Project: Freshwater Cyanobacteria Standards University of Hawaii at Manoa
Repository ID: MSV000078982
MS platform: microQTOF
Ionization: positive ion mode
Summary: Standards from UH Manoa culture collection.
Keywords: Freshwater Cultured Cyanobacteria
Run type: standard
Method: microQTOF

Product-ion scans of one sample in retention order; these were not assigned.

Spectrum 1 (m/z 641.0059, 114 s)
**VS (>70%)** 602.0298
**S (30-70%)** 603.0322
**M (10-30%)** 254.9883	290.0103	422.3540	455.9848	542.0110	579.9315	639.2001	641.0002

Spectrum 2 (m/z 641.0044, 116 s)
**VS (>70%)** 602.0317
**S (30-70%)** 603.0278
**M (10-30%)** 243.9444	289.9995	310.9237	387.9496	420.0254	539.9946	579.9622	637.9824

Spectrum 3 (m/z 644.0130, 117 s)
**VS (>70%)** 602.0206
**S (30-70%)** 265.0404	286.9680	332.9753	347.1834	441.9785	470.3894	486.9853	539.9946	639.9526

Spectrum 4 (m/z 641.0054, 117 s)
**VS (>70%)** 602.0288
**M (10-30%)** 271.8392	315.9343	331.9493	359.1624	361.9948	380.9629	462.8436	475.8940	493.0671

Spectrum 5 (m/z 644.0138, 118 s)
**VS (>70%)** 602.0241
**S (30-70%)** 640.9903	644.0159
**M (10-30%)** 324.0415	418.4722	547.6949	563.0020	583.4214	600.9655	623.9495

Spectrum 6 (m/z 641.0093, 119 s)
**VS (>70%)** 602.0255
**S (30-70%)** 603.0334
**M (10-30%)** 243.9444	311.0024	316.9662	374.9772	381.0375	458.9843	574.0365	622.0190

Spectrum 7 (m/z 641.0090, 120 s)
**VS (>70%)** 602.0232
**M (10-30%)** 249.0886	298.9470	311.9811	391.1074	479.9911	562.0126	582.0388	623.2650	631.0072

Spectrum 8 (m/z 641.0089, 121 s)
**VS (>70%)** 602.0240
**S (30-70%)** 234.0315	313.0742	603.0182
**M (10-30%)** 222.9611	289.9995	336.8451	391.4731	422.0266	499.9890

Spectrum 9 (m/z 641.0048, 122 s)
**VS (>70%)** 602.0244
**S (30-70%)** 307.0580
**M (10-30%)** 210.0196	319.9922	431.0048	459.1346	562.0042	603.0217	638.1208	639.2162

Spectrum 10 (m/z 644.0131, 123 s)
**VS (>70%)** 602.0121
**S (30-70%)** 644.0193
**M (10-30%)** 240.8777	379.9185	393.9237	481.2069	520.1532	599.9345	614.2743	622.0084

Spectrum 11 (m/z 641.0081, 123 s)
**VS (>70%)** 602.0242
**S (30-70%)** 603.0361
**M (10-30%)** 167.9533	297.9559	415.9722	463.8041	475.3379	522.8754	546.8449	641.0082

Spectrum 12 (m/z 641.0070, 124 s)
**VS (>70%)** 602.0247
**M (10-30%)** 247.9330	265.8608	270.9781	379.0865	458.5611	462.8025	507.0506	591.1764	631.4877

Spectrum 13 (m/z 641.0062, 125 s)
**VS (>70%)** 602.0186
**S (30-70%)** 518.0062
**M (10-30%)** 263.0516	291.1078	449.8530	546.1445	558.0067	582.0096	620.9754	641.0064

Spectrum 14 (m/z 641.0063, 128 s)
**VS (>70%)** 602.0260
**M (10-30%)** 295.2005	310.9911	333.9615	343.8066	377.2395	474.6711	518.0107	603.0143	604.0009

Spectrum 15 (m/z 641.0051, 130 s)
**VS (>70%)** 602.0233
**S (30-70%)** 603.0273
**M (10-30%)** 253.9917	289.0016	316.9775	436.0483	480.0051	520.0223	559.1517	622.0402

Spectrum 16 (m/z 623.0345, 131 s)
**VS (>70%)** 540.0068	623.0353
**M (10-30%)** 331.9539	393.9700	413.9750	415.9716	455.9890	475.9954	477.9896	558.0157

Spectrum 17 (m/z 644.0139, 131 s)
**VS (>70%)** 602.0259
**M (10-30%)** 241.0162	280.0560	346.9103	365.9594	371.9713	395.9633	606.3845	608.9773	619.9646

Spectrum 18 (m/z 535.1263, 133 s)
**VS (>70%)** 473.1086
**M (10-30%)** 308.0729	445.0748	474.1098	475.1036
**W (<10%)** 289.0779	290.0633	291.0643	321.0482	446.0755

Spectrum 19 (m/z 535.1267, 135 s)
**VS (>70%)** 473.1082
**M (10-30%)** 308.0741	445.0733	474.1109	475.1012
**W (<10%)** 289.0780	290.0644	291.0629	321.0503	446.0766

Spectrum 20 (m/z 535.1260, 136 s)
**VS (>70%)** 473.1057
**M (10-30%)** 308.0712	445.0783	474.1076	475.1052
**W (<10%)** 236.0292	289.0802	290.0641	321.0461	446.0817

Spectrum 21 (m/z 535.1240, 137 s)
**VS (>70%)** 473.1070
**M (10-30%)** 290.0643	308.0725	445.0736	474.1069	475.1066
**W (<10%)** 309.0718	321.0490	427.0754	446.0685

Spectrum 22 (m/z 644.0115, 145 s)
**VS (>70%)** 602.0244
**S (30-70%)** 644.0113
**M (10-30%)** 187.0020	304.9727	349.0030	413.8947	514.9904	518.0182	583.8372	626.8188

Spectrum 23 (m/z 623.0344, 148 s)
**VS (>70%)** 540.0059	623.0327
**M (10-30%)** 331.9594	393.9692	413.9755	415.9741	455.9897	475.9968	477.9918	558.0147

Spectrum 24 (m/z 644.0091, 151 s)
**VS (>70%)** 644.0149
**S (30-70%)** 427.2150	548.5605	602.0283
**M (10-30%)** 472.5347	487.7874	533.1727	561.9113	582.0161	641.0387

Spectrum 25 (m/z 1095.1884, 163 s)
**VS (>70%)** 559.0884
**S (30-70%)** 495.0897
**M (10-30%)** 496.0913	560.0903	561.0864
**W (<10%)** 468.0630	473.1119	497.0925	562.0851

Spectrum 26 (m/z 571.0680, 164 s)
**VS (>70%)** 445.0755	507.0675
**S (30-70%)** 290.0616	308.0721	446.0813
**M (10-30%)** 249.0633	447.0765	471.0936	508.0720	509.0654

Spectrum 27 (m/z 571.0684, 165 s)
**VS (>70%)** 445.0769	507.0665
**S (30-70%)** 308.0734	446.0779	473.1072
**M (10-30%)** 290.0624	447.0768	508.0689	509.0669	571.0673

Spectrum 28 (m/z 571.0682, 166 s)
**VS (>70%)** 445.0756	473.1068
**S (30-70%)** 308.0763	446.0826	507.0685
**M (10-30%)** 290.0639	471.0895	474.1122	509.0729	571.0631

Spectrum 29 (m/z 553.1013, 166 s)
**VS (>70%)** 401.0413	553.0997
**S (30-70%)** 247.0238	402.0314
**M (10-30%)** 153.0718	168.0428	248.0109	307.0879	322.0346	384.0170

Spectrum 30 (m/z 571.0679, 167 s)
**VS (>70%)** 445.0746	473.1065
**S (30-70%)** 290.0636	308.0750	446.0829	507.0647
**M (10-30%)** 471.0872	474.1082	509.0705	571.0638
